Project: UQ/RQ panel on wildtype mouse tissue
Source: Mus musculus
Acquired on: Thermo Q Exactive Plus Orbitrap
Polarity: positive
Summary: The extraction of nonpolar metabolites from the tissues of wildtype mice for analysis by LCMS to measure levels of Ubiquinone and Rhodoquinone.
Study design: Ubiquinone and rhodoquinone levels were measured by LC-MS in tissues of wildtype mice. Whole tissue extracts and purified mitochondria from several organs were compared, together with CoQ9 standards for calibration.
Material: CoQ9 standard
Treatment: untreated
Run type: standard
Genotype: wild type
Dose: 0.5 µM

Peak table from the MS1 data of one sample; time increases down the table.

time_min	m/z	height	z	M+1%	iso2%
9.51	770.611	2.1e4	-	-	-
9.51	803.596	1.9e4	1	59	-
9.51	960.713	1.9e4	-	-	-
9.51	900.691	1.8e4	-	-	-
9.51	962.736	1.7e4	-	-	-
9.51	691.490	1.7e4	-	-	-
9.51	747.537	1.7e4	-	-	-
9.52	671.469	2.9e4	-	-	-
9.52	673.493	2.0e4	-	-	-
9.52	948.698	1.9e4	-	-	-
9.52	631.470	1.6e4	-	-	-
9.52	737.542	2.0e4	-	-	-
9.52	635.464	2.0e4	-	-	-
9.52	675.507	1.7e4	-	-	-
9.52	614.491	1.6e4	-	-	-
9.52	807.578	1.6e4	-	-	-
9.52	751.529	1.9e4	-	-	-
9.52	659.516	1.7e4	-	-	-
9.52	732.545	1.7e4	-	-	-
9.53	616.467	2.0e4	-	-	-
9.53	673.486	2.8e4	-	-	-
9.53	797.557	2.6e4	-	-	-
9.54	766.525	2.2e4	-	-	-
9.54	693.472	1.8e4	-	-	-
9.54	769.591	2.2e4	-	-	-
9.54	947.711	3.3e4	1	64	-
9.54	890.687	3.0e4	-	-	-
9.54	942.722	2.9e4	-	-	-
9.54	954.735	2.8e4	-	-	-
9.54	638.605	2.2e4	-	-	-
9.54	786.587	2.2e4	-	-	-
9.54	900.785	2.1e4	-	-	-
9.54	703.419	1.6e4	-	-	-
9.54	747.551	1.6e4	-	-	-
9.55	947.690	3.7e4	-	-	-
9.55	773.569	3.7e4	-	-	-
9.55	647.472	3.5e4	-	-	-
9.55	840.678	3.4e4	-	-	-
9.55	629.478	3.1e4	-	-	-
9.55	843.717	3.1e4	-	-	-
9.55	950.692	3.1e4	-	-	-
9.55	859.686	3.0e4	-	-	-
9.55	856.655	2.7e4	-	-	-
9.55	649.446	2.7e4	-	-	-
9.55	809.576	2.7e4	-	-	-
9.55	877.747	2.6e4	1	63	101
9.55	619.438	2.6e4	-	-	-
9.55	755.570	2.6e4	-	-	-
9.55	646.759	2.5e4	-	-	-
9.55	614.809	2.4e4	-	-	-
9.55	835.576	2.3e4	-	-	-
9.55	771.598	2.3e4	1	54	-
9.55	833.441	2.3e4	-	-	-
9.55	965.728	2.2e4	-	-	-
9.55	880.755	2.1e4	-	-	-
9.55	861.618	2.1e4	1	55	-
9.55	845.606	2.1e4	-	-	-
9.55	961.704	2.1e4	-	-	-
9.55	781.598	2.1e4	-	-	-
9.55	874.803	2.0e4	-	-	-
9.55	675.494	2.0e4	-	-	-
9.55	971.724	1.9e4	-	-	-
9.55	745.542	1.8e4	-	-	-
9.55	851.604	1.8e4	-	-	-
9.55	729.407	1.8e4	-	-	-
9.55	853.718	1.8e4	1	54	-
9.55	815.615	1.8e4	-	-	-
9.55	817.589	1.8e4	1	78	-
9.55	730.555	1.6e4	-	-	-
9.55	956.743	1.6e4	-	-	-
9.55	819.595	2.6e4	-	-	-
9.55	679.478	2.4e4	-	-	-
9.55	825.597	2.3e4	-	-	-
9.55	631.562	2.2e4	-	-	-
9.55	789.587	1.9e4	-	-	-
9.55	853.607	1.8e4	-	-	-
9.55	828.620	1.5e4	-	-	-
9.55	677.480	2.6e4	-	-	-
9.55	811.577	3.8e4	-	-	-
9.55	855.634	3.5e4	-	-	-
9.55	954.724	2.3e4	-	-	-
9.55	861.601	2.1e4	-	-	-
9.55	648.473	2.1e4	-	-	-
9.55	675.504	2.0e4	-	-	-
9.55	737.536	1.8e4	-	-	-
9.55	687.444	1.8e4	-	-	-
9.56	759.560	2.2e4	-	-	-
9.56	784.597	2.0e4	-	-	-
9.56	644.505	2.6e4	-	-	-
9.56	827.609	2.1e4	-	-	-
9.56	677.470	2.1e4	-	-	-
9.56	758.577	1.6e4	-	-	-
9.56	614.481	1.6e4	-	-	-
9.57	890.688	3.6e4	-	-	-
9.57	880.651	2.3e4	-	-	-
9.57	930.662	2.2e4	-	-	-
9.57	952.714	2.8e4	-	-	-
9.57	888.757	2.6e4	-	-	-
9.57	767.546	1.7e4	-	-	-
9.58	681.488	3.2e4	-	-	-
9.58	928.714	3.7e4	-	-	-
9.58	858.667	3.4e4	-	-	-
9.58	859.682	3.2e4	-	-	-
9.58	967.723	2.8e4	-	-	-
9.58	649.446	2.7e4	-	-	-
9.58	948.681	2.3e4	-	-	-
9.58	823.600	2.2e4	-	-	-
9.58	793.580	2.2e4	-	-	-
9.58	703.401	2.2e4	-	-	-
9.58	970.727	2.2e4	1	80	-
9.58	930.673	2.1e4	-	-	-
9.58	781.589	1.9e4	-	-	-
9.58	803.606	1.8e4	-	-	-
9.58	836.600	1.8e4	-	-	-
9.58	947.705	3.0e4	-	-	-
9.58	825.581	2.6e4	-	-	-
9.58	774.576	2.4e4	-	-	-
9.58	954.735	2.3e4	-	-	-
9.58	645.445	2.1e4	-	-	-
9.58	962.721	2.1e4	-	-	-
9.58	969.728	2.1e4	-	-	-
9.58	862.772	1.7e4	-	-	-
9.58	758.573	1.6e4	-	-	-
9.59	699.401	1.7e4	-	-	-
9.59	944.717	2.8e4	-	-	-
9.59	879.741	2.8e4	-	-	-
9.59	877.743	2.8e4	-	-	-
9.59	771.614	2.4e4	-	-	-
9.59	635.459	2.3e4	1	25	-
9.59	853.627	2.3e4	-	-	-
9.59	812.606	2.1e4	-	-	-
9.59	847.631	2.1e4	-	-	-
9.59	814.632	1.9e4	-	-	-
9.59	611.599	1.8e4	-	-	-
9.59	743.576	1.6e4	-	-	-
9.59	860.737	1.6e4	-	-	-
9.59	965.717	2.7e4	-	-	-
9.59	810.571	1.7e4	-	-	-
9.59	851.606	1.9e4	-	-	-
9.60	874.785	1.6e4	-	-	-
9.60	793.572	2.0e4	-	-	-
9.60	957.710	1.8e4	-	-	-
9.60	903.646	3.1e4	-	-	-
9.60	969.712	1.9e4	-	-	-
9.60	795.619	1.8e4	-	-	-
9.60	729.424	1.7e4	-	-	-
9.61	904.767	1.8e4	-	-	-
9.61	947.681	3.2e4	-	-	-
9.61	802.592	2.1e4	-	-	-
9.61	845.619	1.8e4	-	-	-
9.61	781.601	1.7e4	-	-	-
9.61	716.552	1.7e4	-	-	-
9.61	747.542	1.7e4	-	-	-
9.61	776.578	1.6e4	-	-	-
9.61	901.677	2.5e4	-	-	-
9.61	859.692	2.0e4	1	52	-
9.61	902.717	2.1e4	-	-	-
9.61	737.525	1.8e4	1	51	-
9.62	930.668	2.6e4	-	-	-
9.62	737.543	2.3e4	-	-	-
9.62	688.525	2.0e4	-	-	-
9.62	814.634	1.7e4	-	-	-
9.62	948.684	1.6e4	-	-	-
9.62	802.601	1.9e4	-	-	-
9.62	928.704	2.6e4	-	-	-
9.62	783.599	2.6e4	-	-	-
9.62	969.734	1.8e4	1	69	-
9.62	878.743	1.8e4	-	-	-
9.63	835.585	2.6e4	-	-	-
9.63	959.714	2.4e4	-	-	-
9.63	900.690	2.3e4	-	-	-
9.63	673.496	2.3e4	-	-	-
9.63	861.620	2.2e4	-	-	-
9.63	786.584	2.0e4	-	-	-
9.63	629.473	2.0e4	-	-	-
9.63	672.536	1.9e4	-	-	-
9.63	809.566	2.4e4	-	-	-
9.63	901.674	2.3e4	-	-	-
9.63	961.718	2.2e4	1	79	-
9.63	788.596	2.4e4	-	-	-
9.63	657.511	2.8e4	-	-	-
9.63	880.662	2.7e4	-	-	-
9.63	842.699	2.7e4	-	-	-
9.63	797.619	2.6e4	-	-	-
9.63	677.472	2.5e4	-	-	-
9.63	877.752	2.5e4	-	-	-
9.63	955.723	2.4e4	-	-	-
9.63	946.729	2.4e4	-	-	-
9.63	835.574	2.4e4	-	-	-
9.63	619.442	2.2e4	-	-	-
9.63	969.722	2.1e4	-	-	-
9.63	902.707	2.0e4	-	-	-
9.63	645.453	2.0e4	-	-	-
9.63	874.809	1.9e4	-	-	-
9.63	838.621	1.9e4	-	-	-
9.63	729.404	1.8e4	-	-	-
9.63	744.577	1.8e4	-	-	-
9.63	784.600	1.6e4	-	-	-
9.64	967.718	3.0e4	-	-	-
9.64	679.476	2.3e4	-	-	-
